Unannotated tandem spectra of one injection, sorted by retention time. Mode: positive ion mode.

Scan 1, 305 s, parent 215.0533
strong (>30%): 97.973 113.051 129.067 141.087 142.016 147.084 153.074 154.973 158.057 169.073

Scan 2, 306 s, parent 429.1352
strong (>30%): 133.068 133.105 161.126 164.920 187.058 222.014 237.101 239.113 315.054 387.238

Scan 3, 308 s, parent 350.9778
strong (>30%): 222.052 223.062 251.056 266.079 267.090 281.090 308.077 309.073 336.073
medium (5-30%): 195.071

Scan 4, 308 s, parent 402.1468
strong (>30%): 286.201
medium (5-30%): 102.049 135.006 172.135 173.146 174.070 180.887 230.142 253.153 287.202

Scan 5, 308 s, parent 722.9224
strong (>30%): 373.077 374.077
medium (5-30%): 204.996 298.869 335.928 367.943 397.157 491.077 511.210 539.088

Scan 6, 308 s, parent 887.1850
strong (>30%): 537.391
medium (5-30%): 158.973 236.161 264.195 537.464 538.398 539.392 614.992 664.902 753.041

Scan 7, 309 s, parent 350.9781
strong (>30%): 221.050 222.053 223.061 250.050 251.059 266.079 308.079 336.072
medium (5-30%): 252.062 281.090

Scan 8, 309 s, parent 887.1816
strong (>30%): 537.394
medium (5-30%): 175.115 279.013 281.115 321.131 345.206 429.154 538.396 540.398 635.510

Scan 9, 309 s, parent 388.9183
strong (>30%): 107.084 122.098 149.027 164.945 260.103 331.054 355.037 362.054 368.165 373.039

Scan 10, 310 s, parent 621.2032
strong (>30%): 268.170 407.259 564.780 619.389
medium (5-30%): 310.128 317.139 385.156 439.036 554.085 573.155

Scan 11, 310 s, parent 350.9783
strong (>30%): 222.055 223.062 250.049 251.058 266.076 308.077
medium (5-30%): 195.066 238.087 267.085 336.075

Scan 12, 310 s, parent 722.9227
strong (>30%): 373.077 374.085
medium (5-30%): 150.112 174.024 259.100 268.177 344.947 372.409 375.099 537.072

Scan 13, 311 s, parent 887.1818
strong (>30%): 537.395 538.394
medium (5-30%): 158.981 257.948 452.880 470.028 516.069 537.252 539.391 658.734

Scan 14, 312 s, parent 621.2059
strong (>30%): 128.972 293.979 294.833 324.181 386.970 394.785 444.835 460.719 619.402 619.413

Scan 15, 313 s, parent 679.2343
strong (>30%): 133.063 168.988 254.119 265.138 421.814 437.201 449.118 496.796 555.088 580.674

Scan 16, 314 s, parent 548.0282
strong (>30%): 299.100
medium (5-30%): 218.096 226.892 298.367 300.106 316.951 333.086 418.103 461.356 492.167

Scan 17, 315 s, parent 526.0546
strong (>30%): 169.076 418.173
medium (5-30%): 121.066 165.090 170.079 197.071 218.096 236.106 248.106 419.174

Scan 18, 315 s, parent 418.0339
strong (>30%): 169.076 197.086 198.074 227.066
medium (5-30%): 119.090 142.004 153.062 192.106 254.932 323.014

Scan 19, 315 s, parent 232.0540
strong (>30%): 160.076 175.094 188.069
medium (5-30%): 107.115 131.053 134.062 139.172 174.092 202.084 204.104

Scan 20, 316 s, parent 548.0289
strong (>30%): 299.101 300.101
medium (5-30%): 122.069 168.941 419.178
weak (<5%): 145.971 258.139 297.189 317.064 346.086

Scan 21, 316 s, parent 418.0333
strong (>30%): 165.090 169.075
medium (5-30%): 105.071 143.071 150.065 222.112 231.060 274.125 321.106 390.187

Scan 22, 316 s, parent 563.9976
strong (>30%): 228.180 258.991 336.038 370.261 371.050 373.185 378.870 404.845 414.841 417.212

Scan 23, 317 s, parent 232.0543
strong (>30%): 160.074 188.069
medium (5-30%): 119.077 121.088 159.066 175.100 176.106 189.073 203.094 204.100

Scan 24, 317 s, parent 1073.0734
strong (>30%): 299.099 548.215 549.219
medium (5-30%): 300.099 324.303 550.221 551.219
weak (<5%): 250.116 297.917 474.565

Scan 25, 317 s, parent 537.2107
strong (>30%): 185.011 198.971 245.024 292.061 297.972 301.100 308.039 401.313 402.222 409.866

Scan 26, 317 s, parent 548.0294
strong (>30%): 299.099
medium (5-30%): 142.859 238.034 261.727 300.101 301.117 303.151 306.016 333.060 359.110

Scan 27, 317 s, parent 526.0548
strong (>30%): 169.076 418.179
medium (5-30%): 121.063 165.091 170.079 197.070 218.098 250.122 288.103 390.179

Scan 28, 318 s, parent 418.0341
strong (>30%): 154.063 165.099 169.079 194.946 197.069 362.190
medium (5-30%): 197.193 207.136 222.099 254.116

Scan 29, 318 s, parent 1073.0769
strong (>30%): 548.211 549.218
medium (5-30%): 222.952 225.966 299.099 362.834 408.087 408.312 564.118 746.627

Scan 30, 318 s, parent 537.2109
strong (>30%): 116.058 199.044 301.117 354.021 369.046 401.193 401.233 404.208 434.228 475.172

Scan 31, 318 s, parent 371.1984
strong (>30%): 268.264
medium (5-30%): 142.163 173.059 217.080 269.257 269.282 281.058 289.062 364.964 369.105

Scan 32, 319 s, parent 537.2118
strong (>30%): 136.855 152.056 177.043 190.930 219.810 268.108 308.018 308.029 369.227 475.168

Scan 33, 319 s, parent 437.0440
strong (>30%): 184.938 217.016 232.906 249.113 251.108 259.096 295.018 303.129 304.131 419.043

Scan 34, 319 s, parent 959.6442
strong (>30%): 437.195
medium (5-30%): 215.143 299.098 438.199 548.211 688.798 957.977
weak (<5%): 203.108 426.150 439.180

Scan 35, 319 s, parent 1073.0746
strong (>30%): 299.100 548.220 549.209
medium (5-30%): 129.092 296.167 356.099 384.898 540.823 546.154 683.064

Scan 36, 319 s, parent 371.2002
strong (>30%): 110.978 115.059 160.001 171.202 254.716 267.721 268.261 303.137 345.083 351.032

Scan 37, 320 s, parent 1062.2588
strong (>30%): 299.117 301.113 491.717 537.396 548.207
medium (5-30%): 299.091 300.106 538.394 677.380 1003.127

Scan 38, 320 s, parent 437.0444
strong (>30%): 117.066 119.080 135.077 160.984 182.871 183.038 193.036 303.119 386.238 418.194

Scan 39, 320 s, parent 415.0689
strong (>30%): 119.085
medium (5-30%): 103.055 107.089 111.046 117.082 120.090 133.063 135.081 136.099 169.078

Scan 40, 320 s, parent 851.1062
strong (>30%): 437.191 438.194
medium (5-30%): 439.200
weak (<5%): 217.042 303.300 351.923 377.766 378.912 414.205 435.145

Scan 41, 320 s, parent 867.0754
strong (>30%): 453.163
medium (5-30%): 454.167 455.172
weak (<5%): 297.851 350.114 373.023 427.408 432.902 453.269 456.172

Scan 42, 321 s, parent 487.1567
strong (>30%): 105.072 121.163 170.149 202.244 213.125 248.102 270.247 273.051 322.835 445.275

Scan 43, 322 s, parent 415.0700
strong (>30%): 119.085
medium (5-30%): 103.056 104.063 107.086 120.088 135.079
weak (<5%): 104.932 117.075 118.990 241.111

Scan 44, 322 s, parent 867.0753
strong (>30%): 453.165 454.167
medium (5-30%): 437.202 455.167
weak (<5%): 438.200 440.170 453.782 457.162 514.821 537.398

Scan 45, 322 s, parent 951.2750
strong (>30%): 437.192 438.195
medium (5-30%): 182.986 224.911 230.999 280.161 439.208 499.862 531.720 537.382

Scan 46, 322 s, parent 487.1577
strong (>30%): 141.019 161.100 170.986 225.892 268.147 333.884 372.865 445.309 446.267 447.285

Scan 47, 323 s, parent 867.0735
strong (>30%): 453.164 454.168
medium (5-30%): 345.690 373.250 418.848 437.192 438.194 455.164 567.162 685.068

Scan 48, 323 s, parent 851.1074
strong (>30%): 437.193 438.192
medium (5-30%): 233.113 317.007 333.325 344.304 347.168 376.653 436.941 439.211

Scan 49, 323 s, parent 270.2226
strong (>30%): 105.074 124.985 131.003 137.095 140.984 156.172 158.190 159.199 166.842 170.994

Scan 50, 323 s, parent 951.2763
strong (>30%): 437.191 438.188
medium (5-30%): 242.017 356.869 417.659 418.884 434.174 439.189 441.236 538.388

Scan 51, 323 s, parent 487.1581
strong (>30%): 211.883 246.928 314.048 373.065 378.099 381.734 433.511 445.281 446.280 478.527

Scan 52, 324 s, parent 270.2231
strong (>30%): 158.190
medium (5-30%): 129.033 141.073 145.111 147.040 156.173 166.064 168.014 203.033 204.028

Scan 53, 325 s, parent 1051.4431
strong (>30%): 175.035 237.024 290.889 293.082 315.181 377.143 444.146 491.765 537.395 538.400

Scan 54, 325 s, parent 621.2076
strong (>30%): 140.075 147.992 167.079 192.945 222.958 224.005 241.077 392.876 555.148 573.120

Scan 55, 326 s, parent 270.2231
strong (>30%): 147.044 158.190 203.031
medium (5-30%): 118.884 148.048 156.173 156.852 159.194 173.882 175.043

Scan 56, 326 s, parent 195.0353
strong (>30%): 95.051 109.032 115.036 116.926 120.952 121.029 131.048 140.042 149.058 179.095

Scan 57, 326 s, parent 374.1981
strong (>30%): 255.229
medium (5-30%): 106.909 185.952 194.202 205.215 255.174 255.285 256.238 257.234 328.239

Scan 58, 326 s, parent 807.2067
strong (>30%): 537.391
medium (5-30%): 301.918 437.177 518.617 530.092 532.220 533.213 538.390 539.399 686.136

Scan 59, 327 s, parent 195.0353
strong (>30%): 95.047 121.029
medium (5-30%): 109.101 119.051 122.032 153.025 174.965

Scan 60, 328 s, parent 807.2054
strong (>30%): 537.388 538.400
medium (5-30%): 249.135 276.142 323.876 378.265 405.041 526.863 539.394 656.896

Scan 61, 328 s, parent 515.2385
strong (>30%): 143.016 144.021 155.966 169.159 170.006 175.099 237.080 281.105 294.031 341.025

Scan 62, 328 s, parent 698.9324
strong (>30%): 281.089 294.031 358.081 404.089 429.113 471.777 511.112 528.081 584.102 684.142

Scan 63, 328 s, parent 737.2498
strong (>30%): 213.044 249.063 308.197 308.917 329.120 373.012 379.905 506.179 522.782 652.903

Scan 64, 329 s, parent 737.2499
strong (>30%): 163.034 205.139 222.154 225.082 227.132 331.214 401.142 404.817 481.266 613.800

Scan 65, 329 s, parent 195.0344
strong (>30%): 101.951 121.028 121.051 128.988 141.076 153.035
medium (5-30%): 165.091

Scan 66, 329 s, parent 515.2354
strong (>30%): 143.015
medium (5-30%): 115.032 159.079 225.094 227.108 290.069 344.984 349.185 455.251 513.310

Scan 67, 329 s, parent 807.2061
strong (>30%): 226.952 335.232 437.199 515.057 521.145 533.926 537.394 538.396 539.401 540.393

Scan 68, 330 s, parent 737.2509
strong (>30%): 123.941 255.158 324.260 379.199 484.463 501.217 556.576 566.262 620.901 735.455

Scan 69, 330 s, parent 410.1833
strong (>30%): 153.005 175.120 234.153 241.179 285.965 307.129 325.200 395.292

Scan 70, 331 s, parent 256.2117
strong (>30%): 97.995 233.852 252.954
medium (5-30%): 98.972

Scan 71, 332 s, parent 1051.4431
strong (>30%): 537.398 538.403 539.388
medium (5-30%): 129.049 248.994 416.960 532.227 569.089 607.323 643.196

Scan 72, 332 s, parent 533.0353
strong (>30%): 130.953 213.160 225.088 259.988 275.078 348.286 364.022 377.214 395.137 487.314

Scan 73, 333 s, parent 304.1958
strong (>30%): 212.234
medium (5-30%): 155.023 161.091 179.992 190.927 213.246 229.785 232.849 264.025 297.131

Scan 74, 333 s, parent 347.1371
strong (>30%): 100.954 124.019 149.897 178.848 184.114 237.157 247.229 270.152 315.306 337.206

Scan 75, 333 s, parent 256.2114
strong (>30%): 105.071 134.071 154.966 194.999 195.083
medium (5-30%): 256.212

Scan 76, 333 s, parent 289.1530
strong (>30%): 107.085 119.086 121.100 149.142 155.994 161.135 163.149 175.150 177.130 191.181

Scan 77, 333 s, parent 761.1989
strong (>30%): 437.194
medium (5-30%): 239.270 285.080 347.254 348.260 365.128 437.242 438.185 438.197 439.217

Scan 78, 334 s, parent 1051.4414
strong (>30%): 537.392 538.394
medium (5-30%): 309.207 384.391 437.194 439.474 536.232 537.245 539.403 639.179

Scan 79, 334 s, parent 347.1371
strong (>30%): 128.045 146.929 148.839 175.044 191.089 229.921 239.242 291.171 330.254 330.316

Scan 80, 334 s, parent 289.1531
strong (>30%): 131.084 143.086 158.107 161.133 163.148 173.130 175.148 187.151 189.160 191.179

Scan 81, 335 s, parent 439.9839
strong (>30%): 195.064
medium (5-30%): 109.063 139.080 152.044 167.074 177.102 184.038 196.069 257.155 387.186

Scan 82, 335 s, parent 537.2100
strong (>30%): 475.212 476.206 477.224 535.226
medium (5-30%): 95.052 163.080 290.099 335.243 447.243 535.283

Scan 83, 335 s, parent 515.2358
strong (>30%): 95.051 105.072 219.122 221.129 233.132 249.131 265.122 267.139 301.155 375.196

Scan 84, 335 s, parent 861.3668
strong (>30%): 347.254 535.227 537.394 538.395
medium (5-30%): 348.262 349.267 537.108 537.241 539.395 540.405

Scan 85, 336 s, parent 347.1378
strong (>30%): 204.048 212.037 234.952 269.123 270.179 274.273 283.034 329.248 337.258 347.136

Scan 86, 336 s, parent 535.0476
strong (>30%): 272.194 431.213 475.209 477.216
medium (5-30%): 104.995 135.110 213.154 237.129 431.260 532.323

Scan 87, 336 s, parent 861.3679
strong (>30%): 535.229 537.393 538.397
medium (5-30%): 347.253 348.256 475.210 536.234 537.250 539.396 540.397

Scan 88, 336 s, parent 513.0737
strong (>30%): 161.065 161.098 163.072 199.075 207.120 221.128 255.130 265.123 267.133 291.175

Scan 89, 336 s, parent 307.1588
strong (>30%): 95.087 105.070 109.103 121.098 135.113 159.118 163.149 173.135 175.148 177.171

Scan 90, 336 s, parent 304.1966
strong (>30%): 95.085 105.069 109.099 119.086 135.120 149.134 163.149 175.147 212.240 213.245

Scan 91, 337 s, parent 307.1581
strong (>30%): 95.060 106.956 107.087 109.101 119.086 145.101 149.132 163.149 173.133 201.168

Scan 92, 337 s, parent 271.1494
strong (>30%): 107.082 129.073 131.082 145.102 147.119 159.116 159.139 163.154 175.144 215.175

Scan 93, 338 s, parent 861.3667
strong (>30%): 347.254 535.231 536.234 537.394 538.399
medium (5-30%): 348.260 475.211 537.227 539.397
weak (<5%): 538.244

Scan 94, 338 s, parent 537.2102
strong (>30%): 475.207 535.229
medium (5-30%): 162.072 272.145 347.269 431.224 476.206 477.219 491.237 519.253

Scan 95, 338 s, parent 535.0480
strong (>30%): 475.207 476.209
medium (5-30%): 149.096 185.098 225.084 237.163 431.213 447.178 492.224 493.224

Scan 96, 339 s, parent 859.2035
strong (>30%): 347.254 535.229 536.232 537.390
medium (5-30%): 348.259 349.264 475.210 537.230 538.397
weak (<5%): 476.212

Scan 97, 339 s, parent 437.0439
strong (>30%): 152.078 163.115 186.995 273.134 279.063 286.149 317.138 320.019 335.154 337.144

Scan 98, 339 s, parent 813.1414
strong (>30%): 535.228
medium (5-30%): 475.211 476.219 536.236 537.238
weak (<5%): 181.083 252.093 279.805 298.233 376.232

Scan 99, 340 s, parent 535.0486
strong (>30%): 475.208 476.214
medium (5-30%): 235.162 279.176 325.188 375.187 404.191 431.216 491.238 493.208

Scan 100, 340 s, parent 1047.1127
strong (>30%): 535.227 537.391
medium (5-30%): 475.204 536.233 537.234 538.393 539.391
weak (<5%): 334.175 476.207 540.396

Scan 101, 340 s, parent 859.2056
strong (>30%): 347.250 535.225 536.232 537.392 538.395
medium (5-30%): 243.943 315.973 404.171 475.262 491.469

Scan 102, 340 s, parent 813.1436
strong (>30%): 535.227 536.222
medium (5-30%): 280.151 297.154 301.161 305.056 435.227 475.207 537.215 586.158

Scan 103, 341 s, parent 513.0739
strong (>30%): 143.016 185.094 197.093 221.135 237.162 265.118 267.136 315.170 343.173 361.185

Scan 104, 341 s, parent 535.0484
strong (>30%): 145.101 177.090 220.873 375.194 397.216 431.219 475.208 477.223 504.755 533.369

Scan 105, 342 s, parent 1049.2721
strong (>30%): 537.392 538.390
medium (5-30%): 135.008 498.465 534.132 534.946 535.231 536.230 539.403 540.387

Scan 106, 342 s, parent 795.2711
strong (>30%): 135.006 281.134 285.190 344.137 430.070 524.776 537.385 551.160 554.131 706.127

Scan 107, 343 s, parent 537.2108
strong (>30%): 166.963 174.944 176.918 181.056 262.929 283.041 335.144 369.204 433.735 475.217

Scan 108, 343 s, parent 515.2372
strong (>30%): 143.016
medium (5-30%): 105.008 115.019 117.019 158.958 188.089 215.144 237.147 249.801 376.206

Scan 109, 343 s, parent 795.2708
strong (>30%): 107.963 117.090 158.967 212.997 311.129 320.187 349.204 409.959 435.952 537.398

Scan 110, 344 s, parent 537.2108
strong (>30%): 133.089 139.147 193.120 198.890 214.937 238.895 262.939 263.065 330.215 404.029

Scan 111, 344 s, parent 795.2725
strong (>30%): 278.213 303.009 304.314 323.992 340.868 357.133 393.122 421.844 539.418 588.307

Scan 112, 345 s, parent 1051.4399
strong (>30%): 537.391 538.399
medium (5-30%): 274.970 363.104 378.967 382.361 539.159 539.390 540.393 843.200

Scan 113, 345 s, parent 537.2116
strong (>30%): 95.066 139.116 231.063 279.203 284.150 299.011 315.217 430.909 475.234 535.215

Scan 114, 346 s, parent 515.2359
strong (>30%): 115.019 143.015 192.095 217.119 223.143 224.107 234.144 325.185 329.203 481.148

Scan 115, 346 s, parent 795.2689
strong (>30%): 240.985 279.124 301.135 312.123 435.786 478.794 520.110 537.405 549.789 565.529

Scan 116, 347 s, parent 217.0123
strong (>30%): 102.045 103.056 107.045 128.062 143.083 145.064 146.002 147.081 148.970 160.052

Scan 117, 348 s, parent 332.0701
strong (>30%): 119.075 120.083 121.093 133.084 148.109 149.092 149.123 150.102 194.114 220.812

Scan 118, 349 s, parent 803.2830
strong (>30%): 537.393 538.399
medium (5-30%): 226.952 539.382
weak (<5%): 107.967 149.104 223.068 359.212 535.680 538.659

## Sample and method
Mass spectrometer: maXis
Sample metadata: extract: methanol; run type: standard; material: 2-(2-Methoxy-phenyl)-5-oxo-tetrahydro-furan-3-carboyl-lupinine; method: Bruker maXis qTOF, C18, positive ESI, data-dependent MS/MS
Data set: Pretwick Phytochemical Library (NIH)
